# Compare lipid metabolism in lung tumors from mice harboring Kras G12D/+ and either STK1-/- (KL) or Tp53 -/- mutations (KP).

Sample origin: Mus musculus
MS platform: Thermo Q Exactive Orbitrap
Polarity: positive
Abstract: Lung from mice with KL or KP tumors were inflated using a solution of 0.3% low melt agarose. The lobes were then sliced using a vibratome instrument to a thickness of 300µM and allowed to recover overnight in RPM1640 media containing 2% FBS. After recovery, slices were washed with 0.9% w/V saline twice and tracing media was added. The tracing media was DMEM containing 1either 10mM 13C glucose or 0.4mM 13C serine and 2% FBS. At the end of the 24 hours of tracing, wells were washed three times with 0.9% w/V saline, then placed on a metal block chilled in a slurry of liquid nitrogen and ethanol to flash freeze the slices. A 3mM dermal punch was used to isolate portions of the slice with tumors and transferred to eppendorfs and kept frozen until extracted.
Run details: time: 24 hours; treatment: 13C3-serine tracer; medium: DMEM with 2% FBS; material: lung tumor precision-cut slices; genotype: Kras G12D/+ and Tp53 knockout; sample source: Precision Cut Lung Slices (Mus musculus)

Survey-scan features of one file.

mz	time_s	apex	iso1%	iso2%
966.755	968	8.4e5	65	-
749.547	968	1.1e6	51	-
555.516	968	9.3e5	-	-
994.330	968	7.7e5	83	69
924.739	968	6.3e5	-	-
862.784	968	6.2e5	-	-
856.795	969	6.7e6	-	-
575.503	969	6.1e6	44	12
864.823	969	5.4e6	-	-
896.754	969	4.9e6	-	-
873.853	969	2.8e6	64	83
871.846	969	2.7e6	-	-
1687.471	969	1.6e6	-	-
857.767	969	9.9e5	-	-
890.670	969	8.2e5	-	-
879.874	969	7.4e5	-	-
866.768	969	6.9e5	-	-
892.797	969	6.8e5	-	-
867.833	969	3.6e6	61	67
873.693	969	3.6e6	-	-
877.866	969	1.3e6	-	-
894.802	970	1.0e6	76	-
1688.475	970	1.5e6	65	63
929.755	970	1.1e6	-	-
625.519	970	9.0e5	41	-
923.837	970	6.4e5	-	-
865.826	971	6.4e6	56	-
872.710	971	4.2e6	-	-
830.724	971	2.6e6	-	-
872.849	971	2.0e6	-	-
874.696	971	2.0e6	37	-
1682.516	971	1.5e6	144	76
889.668	971	1.2e6	-	-
836.735	971	1.2e6	-	-
1686.530	971	1.1e6	59	-
1679.506	971	9.9e5	106	-
551.503	971	3.0e6	-	-
1512.422	971	8.0e5	-	-
871.764	972	6.6e6	-	-
1685.465	972	8.1e5	63	-
1681.514	972	7.1e5	-	-
552.507	973	1.6e6	-	-
893.800	973	1.6e6	-	-
947.772	973	1.3e6	-	-
1357.348	973	6.9e5	68	-
700.657	973	5.7e6	56	-
578.513	973	4.5e6	34	9
869.699	973	4.4e6	60	27
873.713	973	2.3e6	-	-
1534.405	973	1.9e6	64	45
870.843	973	1.8e6	-	-
1531.395	973	1.7e6	83	52
642.654	973	1.4e6	57	-
537.524	973	1.3e6	-	-
888.766	973	9.4e5	-	-
837.738	973	8.6e5	-	-
865.766	973	7.3e5	-	-
878.871	973	6.7e5	-	-
1513.426	973	6.3e5	64	-
831.726	974	1.7e6	32	-
859.745	974	7.0e5	-	-
737.724	974	7.9e5	-	-
1356.345	974	7.0e5	-	-
1378.327	974	6.9e5	90	-
865.795	975	6.9e5	-	-
984.875	976	7.3e5	-	-
702.664	977	9.0e5	-	-
1042.786	977	8.6e5	73	-
563.539	977	1.9e6	-	-
840.819	977	9.9e5	-	-
836.807	978	6.3e6	58	-
813.765	978	1.3e6	-	-
819.778	978	8.9e5	-	-
982.872	978	6.6e5	-	-
860.733	978	6.4e5	-	-
1428.998	978	1.8e6	-	-
933.732	978	1.6e6	44	22
1449.977	978	1.5e6	75	-
570.524	978	1.3e6	-	-
622.649	978	7.8e5	-	-
811.757	978	6.9e5	-	-
553.498	978	6.5e5	-	-
704.691	979	2.5e6	52	14
1445.022	979	2.2e6	87	42
838.813	979	1.2e6	-	-
1427.995	980	2.4e6	-	-
686.680	980	2.1e6	44	-
839.816	980	2.0e6	-	-
1430.001	980	9.6e5	-	-
1013.699	980	7.6e5	-	-
538.527	980	6.9e5	-	-
998.729	980	1.8e6	-	-
810.755	980	1.0e6	-	-
931.785	980	7.7e5	-	-
994.776	981	7.4e6	28	-
914.801	981	1.1e6	-	-
997.725	982	2.3e6	-	-
858.694	982	8.5e5	70	34
1005.865	982	7.3e5	-	-
999.733	982	7.0e5	-	-
923.709	983	3.8e6	68	20
684.613	983	3.3e6	-	-
939.684	983	1.3e6	64	27
939.811	983	1.3e6	-	-
911.856	983	1.2e6	-	-
660.614	983	7.5e5	-	-
983.873	983	1.3e6	-	-
909.787	983	9.4e5	-	-
746.665	984	1.2e6	64	-
941.805	984	1.0e6	-	-
611.597	984	7.8e5	-	-
685.617	985	1.5e6	-	-
936.800	985	1.3e6	-	-
589.516	985	1.1e6	43	-
827.712	985	8.7e5	-	-
625.519	985	8.0e5	-	-
593.586	985	7.8e5	47	-
712.602	985	7.2e5	-	-
849.694	985	6.1e6	57	-
906.839	985	5.5e6	-	-
865.668	985	1.7e6	64	-
876.733	985	1.4e6	-	-
875.657	985	8.8e5	-	-
963.685	985	7.1e5	-	-
912.860	985	6.2e5	-	-
947.709	986	2.5e6	65	27
910.852	986	2.1e6	-	-
915.777	986	1.2e6	68	-
565.555	987	1.1e6	-	-
1457.020	988	9.4e5	-	-
955.822	988	8.6e5	-	-
1478.000	988	1.4e6	-	-
1152.857	988	8.6e5	-	-
1454.011	989	6.0e6	90	44
1002.830	989	1.2e6	-	-
937.805	989	9.5e5	-	-
547.472	989	9.0e5	36	-
921.862	989	6.8e5	-	-
1471.037	990	6.5e6	98	45
1475.993	990	2.9e6	85	-
862.750	990	2.2e6	61	-
909.822	990	1.6e6	-	-
1001.826	991	1.6e6	-	-
912.765	991	8.8e5	81	-
907.816	991	1.2e6	-	-
1131.314	992	6.2e6	-	-
913.833	992	4.7e6	58	43
905.808	992	2.8e6	-	-
798.718	992	8.2e5	50	-
670.634	993	7.8e5	-	-
1132.313	993	3.6e6	49	20
923.729	993	1.6e6	30	-
906.812	993	1.3e6	-	-
979.832	993	7.4e5	-	-
773.662	994	4.2e6	59	-
998.817	994	3.2e6	-	-
908.757	994	2.4e6	-	-
523.472	994	2.3e6	47	-
603.535	994	1.3e6	45	-
958.771	994	7.4e5	-	-
954.821	994	2.5e6	-	-
789.636	994	1.1e6	48	-
635.597	994	1.0e6	-	-
944.819	994	9.6e5	-	-
972.741	994	6.6e5	-	-
931.806	995	1.4e6	64	-
792.671	995	9.1e5	63	-
922.725	995	3.9e6	-	-
919.717	995	2.8e6	67	-
940.811	995	1.2e6	-	-
943.815	996	1.2e6	-	-
909.760	996	6.8e5	-	-
529.498	997	3.3e6	40	-
546.524	997	2.6e6	48	-
967.818	997	9.0e5	-	-
929.798	997	6.9e5	-	-
900.743	997	3.4e6	-	-
905.747	997	3.2e6	-	-
977.756	998	2.8e6	-	-
922.766	998	2.7e6	57	-
928.796	999	9.8e5	-	-
979.762	999	9.4e5	-	-
884.771	999	7.3e5	-	-
881.761	999	6.7e5	-	-
809.490	999	1.4e6	-	-
594.590	999	7.2e5	-	-
597.488	999	6.9e5	-	-
990.701	999	6.7e5	-	-
996.742	999	6.5e5	81	-
980.766	1000	2.3e6	-	-
908.819	1000	1.4e6	-	-
899.711	1000	3.1e6	-	-
978.759	1000	2.1e6	-	-
908.790	1000	1.1e6	-	-
921.720	1000	7.7e5	-	-
697.653	1000	7.3e5	-	-
885.773	1000	6.4e5	-	-
593.587	1001	1.3e6	-	-
628.624	1001	1.2e6	46	-
611.597	1001	1.2e6	39	-
856.765	1001	8.4e5	-	-
981.769	1001	1.5e6	42	-
974.729	1002	2.4e6	-	-
854.759	1002	4.6e6	56	-
989.698	1002	1.1e6	-	-
840.765	1002	1.0e6	82	25
710.629	1003	2.1e6	-	-
696.650	1003	1.4e6	-	-
971.779	1003	3.6e6	-	-
973.724	1003	3.3e6	-	-
993.732	1003	9.4e5	-	-
784.644	1004	2.0e6	67	-
661.613	1004	1.0e6	-	-
885.672	1004	9.6e5	73	-
863.691	1005	5.1e6	-	-
711.632	1005	9.5e5	-	-
888.765	1005	9.2e5	-	-
864.695	1006	3.4e6	30	-
724.717	1006	7.9e5	48	-
1483.037	1006	6.6e5	-	-
1502.009	1007	1.6e6	87	-
829.727	1007	6.8e5	72	-
883.727	1007	6.3e5	42	-
897.764	1007	2.9e6	-	-
1480.026	1007	2.9e6	83	-
980.864	1007	1.7e6	-	-
986.852	1007	7.1e5	-	-
627.534	1008	2.7e6	49	-
864.765	1008	1.1e6	-	-
1497.053	1008	3.3e6	93	48
842.805	1010	5.1e6	35	8
1018.785	1010	3.0e6	80	38
930.755	1010	3.0e6	62	-
1482.033	1010	1.4e6	-	-
916.686	1010	7.1e5	-	-
629.550	1010	6.2e5	-	-
954.790	1010	4.1e6	79	-
957.857	1011	2.2e6	-	-
900.713	1012	2.1e6	-	-
522.524	1012	9.7e5	43	-
692.691	1013	2.4e6	51	-
915.682	1013	9.3e5	-	-
505.498	1013	8.2e5	-	-
1404.998	1013	6.5e5	-	-
956.797	1013	1.3e6	58	-
656.619	1013	7.0e5	-	-
674.680	1014	2.1e6	49	22
725.693	1014	7.3e5	54	-
901.718	1014	6.5e5	-	-
831.762	1014	1.2e6	-	-
1421.021	1015	7.3e5	95	-
930.821	1017	3.2e6	-	-
647.573	1017	2.3e6	39	-
958.859	1017	1.4e6	-	-
761.648	1017	1.3e6	33	-
954.848	1017	4.0e6	-	-
830.759	1017	2.2e6	-	-
915.812	1017	1.3e6	-	-
770.666	1017	7.1e5	-	-
1403.995	1018	8.1e5	-	-
1009.900	1018	1.0e6	53	-
959.864	1018	8.3e5	-	-
888.831	1019	2.3e6	-	-
897.721	1019	1.3e6	-	-
920.819	1019	8.5e5	72	-
982.871	1019	7.5e5	-	-
912.800	1019	2.8e6	-	-
951.731	1019	1.7e6	-	-
931.824	1019	1.0e6	-	-
955.850	1020	3.0e6	51	-
889.834	1020	2.7e6	-	-
760.644	1020	2.3e6	-	-
916.809	1020	1.9e6	63	-
1736.492	1020	1.1e6	-	-
888.800	1020	1.1e6	-	-
723.669	1020	9.6e5	39	-
810.660	1020	9.2e5	82	-
578.512	1020	8.7e5	-	-
1742.513	1020	6.4e5	-	-
923.709	1021	3.6e6	67	25
876.714	1021	1.8e6	-	-
891.840	1021	1.5e6	49	-
1738.500	1021	1.0e6	126	-
891.684	1021	8.5e5	-	-
986.791	1021	7.3e5	-	-
885.821	1021	2.8e6	-	-
857.761	1022	1.3e6	-	-
946.843	1022	6.9e5	78	-
955.823	1022	6.6e5	-	-
898.726	1022	3.3e6	-	-
575.503	1023	3.6e6	-	-
604.528	1023	1.5e6	-	-
890.837	1023	1.3e6	-	-
1731.537	1023	9.9e5	126	85
896.718	1023	3.5e6	-	-
883.813	1023	2.5e6	82	-
919.817	1023	1.3e6	-	-
840.764	1023	1.2e6	70	-
858.764	1023	8.6e5	-	-
824.713	1023	7.5e5	-	-
883.753	1024	7.4e6	36	9
832.739	1024	5.3e6	-	-
887.828	1024	3.3e6	-	-
722.665	1024	1.7e6	-	-
580.529	1024	1.3e6	-	-
860.770	1024	1.0e6	-	-
825.717	1024	7.2e5	-	-
834.746	1024	9.4e5	-	-
1657.434	1024	9.1e5	-	-
899.730	1025	1.5e6	-	-
550.491	1025	1.1e6	-	-
1449.045	1025	8.7e5	-	-
736.645	1025	5.9e6	49	-
895.715	1025	5.4e6	-	-
1737.496	1025	1.3e6	-	-
1451.993	1025	1.2e6	-	-
918.812	1025	9.5e5	-	-
893.849	1025	9.3e5	-	-
1741.511	1025	8.4e5	-	-
912.833	1025	6.3e5	-	-
577.519	1026	3.9e6	-	-
1430.011	1026	1.6e6	83	-
816.656	1026	7.4e5	-	-
1447.038	1026	1.7e6	-	-
907.806	1026	1.5e6	-	-
1736.554	1026	8.2e5	-	-
687.628	1026	7.2e5	-	-
881.807	1027	3.5e6	58	-
833.742	1027	2.8e6	-	-
886.824	1027	2.4e6	-	-
720.656	1027	2.2e6	-	-
801.684	1027	1.1e6	-	-
723.605	1027	9.5e5	-	-
1452.996	1027	9.3e5	-	-
1654.485	1027	9.3e5	-	-
1652.479	1027	9.3e5	-	-
799.739	1027	7.6e5	75	-
887.788	1027	1.9e6	-	-
890.799	1027	1.4e6	-	-
549.487	1028	2.3e6	-	-
1448.041	1028	1.4e6	-	-
1524.073	1028	6.9e5	-	-
836.770	1028	6.7e6	59	21
839.780	1028	6.2e6	56	-
818.723	1028	6.1e6	-	-
688.602	1028	4.0e6	50	14
521.456	1028	1.6e6	42	-
578.523	1028	1.4e6	-	-
820.730	1028	1.1e6	-	-
524.475	1028	1.0e6	19	-
1651.476	1028	8.8e5	-	-
738.651	1028	8.3e5	-	-
1658.438	1028	6.9e5	-	-
799.678	1029	7.1e6	51	-
815.652	1029	1.5e6	-	-
1506.043	1029	8.1e5	85	-
912.836	1029	6.4e5	-	-
812.654	1029	1.1e6	-	-
996.791	1030	2.1e6	-	-
1656.431	1030	7.2e5	-	-
889.795	1030	2.3e6	-	-
1008.897	1030	1.2e6	-	-
746.665	1030	8.1e5	-	-
1653.482	1030	7.6e5	-	-
598.577	1030	7.4e5	-	-
999.741	1030	7.1e5	-	-
1655.488	1030	6.4e5	-	-
891.676	1031	7.5e5	-	-
912.767	1031	6.2e5	-	-
910.761	1032	1.3e6	-	-
648.506	1032	7.1e5	-	-
906.781	1032	3.9e6	22	-
841.786	1032	1.1e6	-	-
523.472	1033	2.4e6	-	-
891.802	1033	6.2e5	-	-
898.749	1033	1.9e6	-	-
997.792	1033	8.1e5	-	-
851.712	1033	6.9e5	-	-
994.785	1034	6.1e6	78	-
819.726	1034	3.2e6	-	-
909.731	1034	1.5e6	-	-
623.503	1034	6.9e5	-	-
886.784	1034	2.8e6	-	-
940.795	1034	7.1e5	-	-
949.725	1035	5.7e6	63	-
913.795	1035	5.0e6	-	-
889.667	1035	4.4e6	61	-
910.785	1035	3.1e6	-	-
838.750	1035	2.1e6	42	14
979.834	1035	2.0e6	34	-
965.699	1035	1.8e6	-	-
647.503	1035	1.3e6	-	-
786.660	1035	1.3e6	67	-
910.734	1035	9.0e5	-	-
883.784	1035	8.4e5	-	-
911.764	1036	7.1e5	-	-
889.769	1036	6.9e5	-	-
899.752	1037	1.1e6	-	-
986.792	1037	6.4e5	-	-
911.789	1037	1.9e6	-	-
